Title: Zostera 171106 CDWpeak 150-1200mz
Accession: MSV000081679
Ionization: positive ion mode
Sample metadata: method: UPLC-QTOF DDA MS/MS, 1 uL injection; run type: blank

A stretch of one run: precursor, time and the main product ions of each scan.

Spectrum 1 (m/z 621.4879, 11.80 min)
291.210	405
384.362	254
444.378	131
486.347	143
577.213	184
609.541	324
613.584	147
621.486	999

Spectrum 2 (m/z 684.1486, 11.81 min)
207.031	168
208.038	108
221.088	500
222.083	83
223.082	53
267.001	198
281.054	154
282.053	68
295.095	57
295.112	81
341.018	999
342.018	396
343.016	335
355.071	348
356.061	58
356.072	56
400.973	62
403.979	96
429.087	348
430.087	111
431.089	57
626.310	53

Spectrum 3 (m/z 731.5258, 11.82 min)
153.056	231
263.232	187
425.349	252
447.311	999
454.429	156
461.320	300
461.364	237
475.347	874
476.374	187
492.352	181
559.467	200
579.006	156
579.539	724
580.564	356
601.492	512
601.518	680
602.536	244
613.207	244
662.631	287
672.409	162
696.610	212
730.025	162

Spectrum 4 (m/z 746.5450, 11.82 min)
181.082	68
181.090	69
182.097	80
195.098	108
269.192	90
337.228	69
417.724	72
467.373	248
467.395	102
469.366	61
475.329	71
475.345	71
476.357	125
489.359	999
490.369	375
503.379	142
551.511	88
551.531	111
552.508	106
565.529	121
573.469	59
573.491	191

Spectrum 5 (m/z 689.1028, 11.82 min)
219.211	303
281.251	416
287.045	382
343.029	999
358.057	427
411.058	281
419.476	269
433.307	663
435.281	269
449.309	258
503.420	494
516.831	258
530.458	269
537.489	505
545.438	292
548.346	269
559.428	348
559.512	595
564.248	269
583.648	292
596.736	303
622.341	269

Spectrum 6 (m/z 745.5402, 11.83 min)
181.083	174
195.100	439
195.106	160
254.205	102
395.945	108
462.319	88
467.367	93
467.390	126
475.330	133
475.350	239
489.356	999
489.386	181
490.335	126
490.358	254
491.370	97
517.377	84
552.499	155
565.512	139
587.499	137
608.601	86
677.630	86
732.299	126

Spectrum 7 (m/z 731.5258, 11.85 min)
153.055	999
239.232	259
282.284	384
322.202	243
430.310	259
447.309	495
448.310	267
453.995	314
475.324	330
475.355	330
477.346	604
477.382	251
573.440	408
573.510	432
579.544	597
601.520	984
602.535	502
604.491	236
663.513	337
694.600	243
698.580	283
731.527	275

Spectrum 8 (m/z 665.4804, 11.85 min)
179.097	190
221.081	143
223.097	163
227.187	136
264.267	285
267.003	367
283.264	999
284.268	204
311.295	822
311.309	156
312.294	183
357.354	245
359.219	150
366.883	238
368.378	143
495.331	469
499.268	143
510.115	170
512.590	170
606.603	170
622.607	360
629.592	143

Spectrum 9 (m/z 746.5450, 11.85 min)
181.080	116
195.098	329
211.094	152
363.122	177
461.328	177
461.351	155
467.362	114
467.375	214
467.393	156
468.386	116
475.322	149
489.334	209
489.362	999
490.347	191
490.364	162
551.504	307
552.517	429
554.542	160
565.527	373
573.500	274
587.560	144
711.231	194

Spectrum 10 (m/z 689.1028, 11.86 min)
169.052	555
197.082	799
221.085	555
271.052	910
281.252	577
345.002	555
355.066	577
435.219	777
462.389	976
475.354	555
487.939	688
506.909	732
511.609	910
513.433	621
517.415	732
537.530	999
543.142	555
559.471	555
559.494	666
569.276	777
605.673	777
687.552	599

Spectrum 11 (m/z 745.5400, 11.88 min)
181.083	211
195.098	562
196.095	200
461.312	396
461.335	247
467.391	262
468.379	162
475.336	225
475.350	341
489.344	599
489.364	999
490.363	527
492.377	190
503.378	200
551.521	150
565.516	205
574.473	179
574.499	318
575.503	151
587.506	396
588.513	247
602.423	218

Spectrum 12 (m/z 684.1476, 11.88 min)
207.030	95
207.040	93
208.035	39
221.084	250
222.084	46
267.000	144
281.049	193
296.114	42
341.018	999
342.017	207
342.036	46
343.012	75
343.028	64
344.019	72
355.072	334
356.066	82
357.064	54
358.076	36
400.982	61
429.087	227
430.085	56
477.022	40
